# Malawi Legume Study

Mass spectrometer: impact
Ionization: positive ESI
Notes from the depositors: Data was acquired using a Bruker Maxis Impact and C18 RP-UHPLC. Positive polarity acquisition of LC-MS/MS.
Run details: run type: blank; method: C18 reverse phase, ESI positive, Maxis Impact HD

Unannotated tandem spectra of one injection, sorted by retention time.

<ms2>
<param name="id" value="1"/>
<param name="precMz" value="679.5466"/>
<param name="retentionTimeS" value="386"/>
<mass_to_charge>90.976 184.071 214.941 239.007 245.039 312.295 338.106 437.215 502.447 520.505 527.347 536.508 537.487 538.520 539.521 540.533 580.777 590.200 637.054 641.293 677.560 679.540</mass_to_charge>
<rel>6 9 7 6 6 7 6 6 6 9 6 12 25 100 43 17 6 6 6 7 6 23</rel>
</ms2>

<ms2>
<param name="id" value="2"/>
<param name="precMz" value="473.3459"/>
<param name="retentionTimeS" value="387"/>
<mass_to_charge>81.071 108.073 117.090 155.014 175.138 267.259 272.937 283.209 309.131 344.852 355.155 372.101 384.212 385.284 412.122 413.787 432.765 436.751 444.697 455.027 456.140 473.345</mass_to_charge>
<rel>6 7 22 8 9 8 7 7 9 9 7 8 9 9 8 8 8 7 6 8 7 100</rel>
</ms2>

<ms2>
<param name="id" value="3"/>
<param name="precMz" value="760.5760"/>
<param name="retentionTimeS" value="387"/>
<mass_to_charge>125.002 144.070 146.986 184.073 185.078 235.133 264.271 274.090 357.010 385.251 393.982 444.239 455.200 460.222 524.270 538.528 678.996 716.009 735.177 739.134 742.931 760.580</mass_to_charge>
<rel>4 4 7 100 11 4 7 4 4 3 6 4 3 3 4 4 4 4 4 4 4 31</rel>
</ms2>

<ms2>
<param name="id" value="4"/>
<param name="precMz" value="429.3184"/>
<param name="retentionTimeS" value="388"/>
<mass_to_charge>136.935 140.067 169.055 177.113 184.948 206.928 208.168 226.956 244.914 248.116 255.142 343.187 347.017 366.810 370.034 371.176 383.233 384.151 395.681 405.680 427.350 429.317</mass_to_charge>
<rel>4 4 4 3 4 4 5 6 3 4 4 7 4 4 5 3 3 3 5 8 7 100</rel>
</ms2>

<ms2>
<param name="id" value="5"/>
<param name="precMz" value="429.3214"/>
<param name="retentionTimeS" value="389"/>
<mass_to_charge>106.052 164.920 176.156 197.004 258.901 261.081 268.108 284.301 290.012 308.190 314.310 340.223 349.068 367.795 371.347 374.137 376.135 384.235 408.172 411.298 412.197 429.315</mass_to_charge>
<rel>7 7 8 7 12 8 7 7 7 9 10 10 8 7 8 10 9 8 9 8 15 100</rel>
</ms2>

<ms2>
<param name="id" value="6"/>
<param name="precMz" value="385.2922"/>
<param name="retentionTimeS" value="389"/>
<mass_to_charge>81.075 83.032 116.070 161.054 200.879 202.082 211.037 212.986 299.131 313.187 327.117 342.870 348.219 354.113 357.838 359.035 366.151 370.193 376.711 383.238 383.336 385.291</mass_to_charge>
<rel>7 7 5 8 10 6 7 10 6 5 9 6 11 6 6 6 5 5 7 5 6 100</rel>
</ms2>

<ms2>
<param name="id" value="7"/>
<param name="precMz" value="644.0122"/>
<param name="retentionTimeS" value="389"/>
<mass_to_charge>89.060 147.115 198.216 204.086 227.128 246.077 263.162 305.148 317.062 395.221 404.195 475.214 566.107 566.616 581.992 601.454 603.188 604.964 620.852 622.050 637.021 644.015</mass_to_charge>
<rel>8 9 8 12 11 9 8 8 17 10 8 8 12 13 11 10 11 8 9 9 9 100</rel>
</ms2>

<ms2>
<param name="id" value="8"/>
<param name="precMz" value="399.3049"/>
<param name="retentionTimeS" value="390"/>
<mass_to_charge>115.960 136.928 137.063 139.113 144.954 161.130 181.010 206.971 231.192 252.935 273.018 299.160 309.382 321.190 336.837 366.246 368.253 377.003 387.006 387.783 397.753 399.307</mass_to_charge>
<rel>17 8 7 6 7 7 6 7 12 8 6 6 6 6 8 6 8 8 8 6 8 100</rel>
</ms2>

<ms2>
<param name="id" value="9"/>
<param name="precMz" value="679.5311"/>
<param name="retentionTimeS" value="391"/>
<mass_to_charge>95.087 161.143 216.979 284.298 313.279 320.063 489.187 511.000 521.509 537.484 538.520 539.418 539.451 539.516 540.538 562.021 607.190 613.512 656.954 676.981 677.486 679.538</mass_to_charge>
<rel>7 7 6 9 9 6 7 8 7 10 100 6 6 12 9 7 7 6 6 7 6 49</rel>
</ms2>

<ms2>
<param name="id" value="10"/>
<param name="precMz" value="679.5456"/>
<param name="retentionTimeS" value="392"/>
<mass_to_charge>133.050 174.994 193.193 204.085 228.039 252.268 266.278 311.092 312.293 417.166 521.516 536.512 537.429 537.485 538.519 539.525 540.521 572.933 573.034 636.076 639.010 676.534</mass_to_charge>
<rel>5 7 6 5 5 10 9 5 5 6 9 7 6 11 100 53 7 9 5 5 5 12</rel>
</ms2>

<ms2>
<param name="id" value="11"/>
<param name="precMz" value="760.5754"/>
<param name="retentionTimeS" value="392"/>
<mass_to_charge>102.923 125.001 136.919 138.052 168.068 184.073 185.076 186.083 204.084 285.247 372.972 401.251 464.286 482.307 521.511 607.374 633.034 702.064 712.762 758.545 758.615 760.585</mass_to_charge>
<rel>5 5 6 7 7 100 6 5 10 7 4 4 4 4 4 5 4 4 4 4 5 32</rel>
</ms2>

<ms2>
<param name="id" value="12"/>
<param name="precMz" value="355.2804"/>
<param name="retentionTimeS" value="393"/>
<mass_to_charge>79.058 98.046 119.073 152.949 154.019 194.946 198.017 220.916 283.996 284.912 295.106 295.133 303.196 311.999 313.293 321.669 329.168 329.697 331.295 337.237 353.253 355.280</mass_to_charge>
<rel>7 6 4 3 4 4 4 4 6 4 4 5 7 4 5 5 4 4 6 4 7 100</rel>
</ms2>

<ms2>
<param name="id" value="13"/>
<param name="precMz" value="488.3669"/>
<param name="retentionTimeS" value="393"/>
<mass_to_charge>149.958 226.221 235.962 272.144 288.982 299.148 308.949 313.276 314.285 356.308 359.428 360.816 377.379 390.280 393.942 415.399 430.235 437.530 440.249 440.651 484.301 486.453</mass_to_charge>
<rel>41 62 52 43 34 45 34 100 45 41 39 45 36 43 38 57 48 36 57 45 39 62</rel>
</ms2>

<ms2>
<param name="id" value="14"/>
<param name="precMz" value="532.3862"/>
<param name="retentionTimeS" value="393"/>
<mass_to_charge>162.136 163.051 164.011 233.071 255.967 258.041 262.061 266.077 328.933 329.232 330.908 336.189 337.154 373.967 413.006 432.650 448.757 467.523 477.359 491.143 514.176 532.392</mass_to_charge>
<rel>10 11 30 13 10 8 8 10 11 7 7 13 8 10 8 12 8 13 8 10 10 100</rel>
</ms2>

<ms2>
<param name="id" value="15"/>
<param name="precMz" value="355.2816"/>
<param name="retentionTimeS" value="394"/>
<mass_to_charge>78.012 86.097 87.103 113.027 137.001 216.004 220.926 234.006 236.120 238.924 239.010 284.881 302.976 303.182 316.904 321.052 324.114 332.310 333.882 340.241 349.296 355.281</mass_to_charge>
<rel>7 6 8 9 6 9 8 7 10 6 10 6 12 7 7 6 9 6 8 7 6 100</rel>
</ms2>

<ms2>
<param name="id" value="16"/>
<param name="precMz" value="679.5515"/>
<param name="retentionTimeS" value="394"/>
<mass_to_charge>112.071 177.118 184.072 186.101 189.947 204.086 212.201 275.096 294.292 308.290 312.289 313.289 324.297 392.193 520.522 537.485 538.369 538.521 539.515 540.533 652.142 668.936</mass_to_charge>
<rel>7 5 16 6 8 7 5 6 8 8 13 13 9 5 15 12 7 100 35 14 6 8</rel>
</ms2>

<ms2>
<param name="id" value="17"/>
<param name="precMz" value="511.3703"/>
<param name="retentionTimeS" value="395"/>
<mass_to_charge>95.051 95.089 135.113 142.026 143.030 147.116 161.134 175.147 203.175 219.215 239.139 287.280 289.287 327.177 327.289 337.018 339.295 369.353 370.348 383.704 463.214 509.254</mass_to_charge>
<rel>5 7 6 100 12 17 8 17 10 5 4 4 5 4 7 7 4 49 6 5 5 6</rel>
</ms2>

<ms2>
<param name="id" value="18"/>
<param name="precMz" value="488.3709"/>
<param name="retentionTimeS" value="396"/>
<mass_to_charge>227.042 237.245 276.066 291.164 295.944 299.191 314.272 327.124 354.203 356.994 376.224 391.178 405.417 413.270 419.157 436.858 443.874 449.285 454.933 484.506 486.406 488.364</mass_to_charge>
<rel>31 23 21 20 28 21 66 23 39 25 22 32 21 32 29 30 34 29 25 38 33 100</rel>
</ms2>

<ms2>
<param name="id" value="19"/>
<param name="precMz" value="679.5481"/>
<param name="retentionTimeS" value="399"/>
<mass_to_charge>81.073 184.070 186.080 273.080 273.272 294.289 312.292 399.443 411.306 537.447 537.505 538.440 538.521 539.406 539.462 539.522 539.657 540.509 543.462 556.625 599.209 677.470</mass_to_charge>
<rel>9 18 6 6 6 6 15 7 6 8 6 8 100 8 11 33 6 9 6 11 8 16</rel>
</ms2>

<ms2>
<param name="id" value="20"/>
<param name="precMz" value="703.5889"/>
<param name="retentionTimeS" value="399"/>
<mass_to_charge>104.104 124.999 173.021 184.073 185.077 185.131 186.072 278.854 279.909 300.299 326.942 339.287 340.321 483.688 538.770 563.526 582.792 643.964 644.020 658.488 700.475 701.525</mass_to_charge>
<rel>3 7 4 100 12 3 6 3 3 4 4 6 3 4 3 3 3 4 7 5 4 16</rel>
</ms2>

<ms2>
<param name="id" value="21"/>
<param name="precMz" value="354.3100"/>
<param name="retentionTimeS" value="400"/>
<mass_to_charge>77.001 77.026 83.023 86.105 115.961 125.056 132.984 176.026 180.063 181.158 184.069 200.950 216.870 264.267 315.297 325.391 331.288 332.310 352.357</mass_to_charge>
<rel>27 34 37 30 27 37 22 30 30 37 100 26 42 55 29 29 26 41 22</rel>
</ms2>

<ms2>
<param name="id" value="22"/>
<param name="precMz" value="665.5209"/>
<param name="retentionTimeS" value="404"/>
<mass_to_charge>122.027 240.238 327.300 351.167 355.280 505.511 506.492 522.533 523.471 523.526 524.420 524.497 525.508 526.532 529.388 602.281 604.512 622.038 626.022 663.419 663.466 665.528</mass_to_charge>
<rel>7 9 10 8 8 8 11 20 35 11 10 100 23 8 9 7 9 10 7 12 37 33</rel>
</ms2>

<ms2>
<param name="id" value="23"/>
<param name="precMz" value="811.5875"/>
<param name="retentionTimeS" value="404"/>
<mass_to_charge>138.051 142.028 159.986 173.001 184.073 185.074 204.093 242.119 264.268 266.278 507.616 508.514 552.148 552.532 552.568 553.339 738.998 772.087 808.961 809.484 809.571 809.647</mass_to_charge>
<rel>6 6 7 6 100 7 6 6 15 16 7 13 6 14 11 8 7 7 6 8 7 9</rel>
</ms2>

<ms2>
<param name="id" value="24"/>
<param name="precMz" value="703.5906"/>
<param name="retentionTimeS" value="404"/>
<mass_to_charge>106.116 124.990 134.061 155.011 184.072 185.076 334.277 347.206 372.939 455.283 483.129 491.227 493.296 548.220 563.484 566.547 621.996 647.257 647.489 701.520</mass_to_charge>
<rel>4 5 3 3 100 9 3 4 4 4 4 4 4 3 4 5 3 3 5 13</rel>
</ms2>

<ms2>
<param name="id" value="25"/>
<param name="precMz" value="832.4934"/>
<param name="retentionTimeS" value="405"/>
<mass_to_charge>75.046 138.051 184.070 204.085 253.254 264.266 265.263 282.279 315.275 350.155 366.137 512.201 520.270 529.195 639.545 658.259 664.628 682.634 683.643 684.609 829.063 829.978</mass_to_charge>
<rel>19 16 22 100 13 23 15 21 11 14 22 30 11 15 11 23 43 54 36 11 17 14</rel>
</ms2>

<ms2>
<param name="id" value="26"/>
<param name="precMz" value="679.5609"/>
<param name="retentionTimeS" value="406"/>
<mass_to_charge>138.053 152.054 184.067 228.139 252.263 312.284 313.281 326.306 342.319 405.346 468.118 534.197 536.498 536.545 537.498 538.518 538.611 539.525 540.531 591.227 650.578 677.387</mass_to_charge>
<rel>6 3 7 4 3 7 6 5 4 4 4 4 8 8 19 100 4 34 11 4 4 5</rel>
</ms2>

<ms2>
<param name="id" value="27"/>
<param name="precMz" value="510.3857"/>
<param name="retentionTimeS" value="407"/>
<mass_to_charge>111.118 118.919 133.098 135.120 142.026 143.031 147.118 161.131 162.140 189.171 195.003 217.198 227.225 235.236 259.237 288.164 327.216 369.350 370.347 371.351 447.266 510.384</mass_to_charge>
<rel>3 4 8 11 100 4 9 12 4 3 6 4 3 7 4 3 3 40 9 5 3 4</rel>
</ms2>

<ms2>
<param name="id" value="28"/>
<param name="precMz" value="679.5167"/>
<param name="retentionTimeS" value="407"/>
<mass_to_charge>95.083 184.070 204.087 212.209 257.211 294.279 299.263 308.298 312.286 440.334 520.515 535.469 536.506 537.491 538.367 538.520 539.454 539.522 540.456 565.123 637.013 677.509</mass_to_charge>
<rel>5 13 5 4 4 6 5 6 6 5 23 4 7 19 5 100 5 22 5 4 5 5</rel>
</ms2>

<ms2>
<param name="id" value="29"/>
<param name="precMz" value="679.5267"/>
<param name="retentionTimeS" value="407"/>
<mass_to_charge>124.999 184.075 195.044 195.928 225.226 254.251 268.921 294.278 312.283 350.237 401.232 520.509 521.507 536.504 537.478 538.520 539.411 539.528 540.518 552.538 563.491 677.423</mass_to_charge>
<rel>7 8 4 4 4 4 5 6 5 4 4 13 7 14 15 100 4 28 8 4 4 12</rel>
</ms2>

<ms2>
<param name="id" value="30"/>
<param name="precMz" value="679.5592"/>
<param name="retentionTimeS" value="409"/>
<mass_to_charge>117.996 125.129 184.077 253.244 266.303 292.258 294.278 306.282 312.294 326.305 382.274 404.314 520.511 530.813 537.484 538.520 539.524 539.643 540.520 541.541 618.490 633.482</mass_to_charge>
<rel>6 4 10 6 5 4 7 6 8 10 5 5 15 4 17 100 75 4 5 5 5 4</rel>
</ms2>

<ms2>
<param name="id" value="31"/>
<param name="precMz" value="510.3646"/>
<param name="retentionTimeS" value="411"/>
<mass_to_charge>95.085 97.105 109.099 133.103 135.114 142.026 147.116 149.141 165.162 175.148 187.145 190.144 203.182 243.199 313.275 323.245 330.968 341.312 369.353 370.355 408.220 436.911</mass_to_charge>
<rel>4 3 4 3 5 100 5 9 4 5 5 3 4 4 3 4 5 3 33 15 4 4</rel>
</ms2>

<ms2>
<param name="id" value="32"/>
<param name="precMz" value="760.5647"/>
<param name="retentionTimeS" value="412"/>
<mass_to_charge>125.000 184.071 252.268 265.268 292.103 683.598 757.566 758.575</mass_to_charge>
<rel>5 100 3 3 4 3 4 5</rel>
</ms2>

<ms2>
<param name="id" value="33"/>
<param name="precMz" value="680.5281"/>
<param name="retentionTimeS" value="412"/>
<mass_to_charge>124.112 128.947 138.061 240.267 250.240 252.267 266.280 284.292 286.225 326.306 518.499 521.519 537.420 537.499 538.518 539.526 540.519 619.500 651.967 677.430 678.495 680.527</mass_to_charge>
<rel>7 6 8 5 8 7 12 8 5 14 8 8 8 19 100 50 10 8 7 5 7 7</rel>
</ms2>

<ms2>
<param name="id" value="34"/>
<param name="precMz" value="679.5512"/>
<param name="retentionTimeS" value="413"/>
<mass_to_charge>167.983 184.071 204.082 230.248 239.246 294.270 308.306 312.286 326.322 427.037 520.433 520.510 536.514 537.498 538.517 539.442 539.521 540.525 596.659 619.481 679.542</mass_to_charge>
<rel>3 10 6 3 4 4 3 3 5 3 3 6 6 15 100 3 38 4 3 4 26</rel>
</ms2>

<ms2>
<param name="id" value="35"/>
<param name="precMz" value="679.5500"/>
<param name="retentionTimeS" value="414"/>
<mass_to_charge>99.118 184.073 251.186 252.267 257.213 264.251 264.267 309.306 312.291 347.097 520.503 521.272 521.514 536.500 537.484 537.731 538.443 538.518 539.526 539.876 540.526 677.457</mass_to_charge>
<rel>3 9 5 7 5 4 5 4 4 4 7 4 7 5 14 4 4 100 38 4 6 4</rel>
</ms2>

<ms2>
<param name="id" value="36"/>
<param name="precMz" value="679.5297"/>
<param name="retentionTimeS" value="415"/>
<mass_to_charge>150.136 184.068 240.269 294.278 295.292 308.293 336.930 366.139 401.870 474.452 485.143 521.525 527.747 536.535 537.483 537.580 538.437 538.517 539.519 540.526 636.498 676.536</mass_to_charge>
<rel>5 14 6 5 5 9 5 5 5 4 4 6 4 7 23 5 7 100 26 10 4 6</rel>
</ms2>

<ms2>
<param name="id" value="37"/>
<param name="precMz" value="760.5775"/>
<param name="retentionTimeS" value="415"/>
<mass_to_charge>125.003 184.072 185.078 204.089 282.278 359.189 450.459 455.220 504.345 578.519 590.420 620.667 717.393 757.570 758.549 760.586</mass_to_charge>
<rel>8 100 13 4 5 3 3 3 3 3 3 4 3 4 4 46</rel>
</ms2>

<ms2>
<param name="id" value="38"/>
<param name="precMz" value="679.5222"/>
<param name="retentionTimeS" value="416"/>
<mass_to_charge>104.110 184.070 252.263 264.263 270.287 294.275 306.282 312.300 326.301 520.490 520.517 521.513 536.500 536.532 537.494 538.424 538.522 539.520 540.522 676.509 677.455 677.546</mass_to_charge>
<rel>5 8 5 5 7 6 8 5 8 5 7 5 6 5 31 5 100 38 8 5 5 5</rel>
</ms2>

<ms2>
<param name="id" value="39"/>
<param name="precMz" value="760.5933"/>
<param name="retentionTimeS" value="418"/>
<mass_to_charge>184.012 184.033 184.073 185.077 186.077 322.279 449.283 520.511 758.578 760.584</mass_to_charge>
<rel>4 4 100 8 6 3 3 4 4 41</rel>
</ms2>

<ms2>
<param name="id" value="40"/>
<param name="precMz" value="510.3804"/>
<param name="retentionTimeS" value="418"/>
<mass_to_charge>83.088 95.086 106.054 123.116 133.104 133.929 137.131 142.026 143.031 147.113 161.133 169.001 193.151 243.211 259.243 339.284 368.223 368.249 369.347 370.355 387.262 469.170</mass_to_charge>
<rel>4 4 5 4 7 4 5 100 11 12 7 4 4 5 6 5 4 4 37 14 4 4</rel>
</ms2>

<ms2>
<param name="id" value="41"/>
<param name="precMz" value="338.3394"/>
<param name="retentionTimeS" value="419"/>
<mass_to_charge>81.073 83.090 97.102 108.094 110.066 111.083 114.085 149.139 176.932 177.014 184.070 236.220 250.112 252.238 265.132 290.894 303.269 304.310 310.990 321.303 331.215 338.343</mass_to_charge>
<rel>19 11 10 8 9 18 11 10 14 10 11 8 12 14 7 8 7 11 11 16 7 100</rel>
</ms2>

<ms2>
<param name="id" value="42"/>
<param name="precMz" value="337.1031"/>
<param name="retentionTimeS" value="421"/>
<mass_to_charge>96.074 162.993 190.999 203.065 243.937 254.146 265.021 266.280 269.150 293.972 296.195 315.216 321.319</mass_to_charge>
<rel>39 67 59 39 35 54 63 48 43 65 43 59 100</rel>
</ms2>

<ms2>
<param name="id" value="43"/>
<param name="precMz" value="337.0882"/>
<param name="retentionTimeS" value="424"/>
<mass_to_charge>128.070 237.111 258.004 270.975 275.018 284.121 315.718 335.306</mass_to_charge>
<rel>67 78 100 78 72 53 67 50</rel>
</ms2>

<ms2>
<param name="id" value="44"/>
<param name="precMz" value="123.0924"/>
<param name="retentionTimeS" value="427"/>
<mass_to_charge>83.065 113.959 123.089</mass_to_charge>
<rel>23 16 100</rel>
</ms2>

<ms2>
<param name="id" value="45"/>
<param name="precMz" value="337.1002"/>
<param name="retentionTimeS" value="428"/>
<mass_to_charge>145.100 184.071 200.956 223.100 258.868 262.259 264.262 265.264 313.180 320.096 332.223 335.212 337.105</mass_to_charge>
<rel>4 7 4 6 6 3 5 5 3 4 5 6 100</rel>
</ms2>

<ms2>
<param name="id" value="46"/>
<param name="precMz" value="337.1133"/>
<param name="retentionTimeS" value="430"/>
<mass_to_charge>78.005 81.055 81.073 85.099 126.089 184.074 233.142 242.847 268.069 273.044 287.177 306.308 331.224 335.247</mass_to_charge>
<rel>42 54 52 48 48 100 42 58 82 34 58 52 44 86</rel>
</ms2>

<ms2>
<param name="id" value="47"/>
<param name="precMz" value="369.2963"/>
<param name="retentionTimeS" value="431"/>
<mass_to_charge>79.061 112.126 135.118 136.968 163.118 179.176 184.072 212.913 212.976 217.195 254.915 287.264 299.276 305.888 310.287 311.041 348.956 351.167 353.267 358.805 367.256 369.297</mass_to_charge>
<rel>9 7 5 10 7 5 8 5 8 5 5 5 10 5 6 5 5 7 7 8 7 100</rel>
</ms2>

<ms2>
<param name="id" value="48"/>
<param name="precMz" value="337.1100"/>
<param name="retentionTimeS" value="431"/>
<mass_to_charge>123.042 135.003 165.117 205.083 236.227 337.105</mass_to_charge>
<rel>5 6 14 7 6 100</rel>
</ms2>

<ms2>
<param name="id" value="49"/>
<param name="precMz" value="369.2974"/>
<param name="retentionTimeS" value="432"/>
<mass_to_charge>86.062 86.099 117.093 135.119 147.120 154.970 177.162 217.918 219.200 223.172 247.923 268.273 276.017 279.114 309.978 310.349 323.032 329.242 343.985 345.311 360.253 369.295</mass_to_charge>
<rel>17 9 8 7 11 5 10 5 6 7 6 10 6 7 5 6 6 7 5 8 5 100</rel>
</ms2>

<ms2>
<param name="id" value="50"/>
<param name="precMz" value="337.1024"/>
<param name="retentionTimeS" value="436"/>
<mass_to_charge>82.948 86.101 96.048 124.998 184.075 185.074 216.004 237.232 261.272 265.254 330.893 331.212 334.902 335.213 337.103</mass_to_charge>
<rel>5 4 5 6 14 4 4 5 4 5 4 5 7 5 100</rel>
</ms2>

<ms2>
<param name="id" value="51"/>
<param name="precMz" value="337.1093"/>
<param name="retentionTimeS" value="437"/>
<mass_to_charge>80.949 81.064 95.081 96.098 184.071 191.139 251.082 264.213 264.264 265.274 272.108 324.688 326.753 332.822 335.249</mass_to_charge>
<rel>72 40 58 61 100 47 65 51 63 56 67 72 84 49 95</rel>
</ms2>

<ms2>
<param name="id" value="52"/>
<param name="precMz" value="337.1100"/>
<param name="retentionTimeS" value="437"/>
<mass_to_charge>109.016 149.074 161.015 176.996 184.070 185.079 186.877 218.866 224.845 270.978 279.127 279.919 292.883 329.276</mass_to_charge>
<rel>77 43 40 62 100 45 40 34 47 38 45 36 47 62</rel>
</ms2>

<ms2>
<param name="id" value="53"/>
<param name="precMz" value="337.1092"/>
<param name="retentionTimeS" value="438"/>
<mass_to_charge>80.950 125.001 158.028 184.071 185.077 208.057 220.918 236.222 272.211 278.890 296.856 299.197 303.198 306.665 308.933 314.267 315.140 325.214 329.792 330.773 335.169 335.219</mass_to_charge>
<rel>42 27 31 100 32 22 18 28 23 20 22 27 30 31 36 20 20 37 59 29 22 21</rel>
</ms2>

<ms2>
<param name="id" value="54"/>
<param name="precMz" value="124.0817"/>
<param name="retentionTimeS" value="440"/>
<mass_to_charge>83.062 116.970</mass_to_charge>
<rel>100 67</rel>
</ms2>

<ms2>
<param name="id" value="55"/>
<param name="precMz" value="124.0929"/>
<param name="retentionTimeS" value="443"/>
<mass_to_charge>83.073 84.962 115.964</mass_to_charge>
<rel>100 74 78</rel>
</ms2>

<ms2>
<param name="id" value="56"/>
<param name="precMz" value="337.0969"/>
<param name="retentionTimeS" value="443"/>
<mass_to_charge>109.099 151.094 153.128 169.200 171.026 184.020 184.073 188.888 199.169 200.958 220.881 221.065 228.116 236.235 245.870 256.258 264.264 278.889 308.902 310.894 330.939 335.294</mass_to_charge>
<rel>15 23 28 21 16 15 100 28 16 18 19 15 28 15 16 21 25 24 21 16 20 20</rel>
</ms2>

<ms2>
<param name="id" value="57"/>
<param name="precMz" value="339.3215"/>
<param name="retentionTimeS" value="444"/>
<mass_to_charge>80.951 85.105 97.106 107.960 124.996 139.075 143.087 154.169 157.126 167.136 184.071 214.871 228.225 234.121 267.959 273.204 303.308 317.832 323.256 337.035 337.104 337.316</mass_to_charge>
<rel>8 9 9 8 8 10 7 7 7 9 12 7 10 10 6 6 9 11 10 9 100 9</rel>
</ms2>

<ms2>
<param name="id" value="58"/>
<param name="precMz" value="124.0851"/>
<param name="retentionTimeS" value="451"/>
<mass_to_charge>82.070 95.063 115.961 124.087</mass_to_charge>
<rel>4 5 4 100</rel>
</ms2>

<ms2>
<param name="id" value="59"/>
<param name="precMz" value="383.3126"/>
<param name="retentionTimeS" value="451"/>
<mass_to_charge>83.087 113.096 146.992 214.164 229.000 255.163 324.266 331.216 340.272 346.906 374.276 381.177 381.258 383.314</mass_to_charge>
<rel>10 8 8 8 7 9 7 7 5 9 9 7 7 100</rel>
</ms2>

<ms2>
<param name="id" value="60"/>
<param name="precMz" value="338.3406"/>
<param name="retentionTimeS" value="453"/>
<mass_to_charge>97.104 142.124 153.111 184.073 185.066 191.184 234.973 236.238 241.231 251.997 264.274 276.984 292.146 320.304 332.919 336.324</mass_to_charge>
<rel>22 21 26 100 26 22 22 26 19 25 21 21 22 44 25 18</rel>
</ms2>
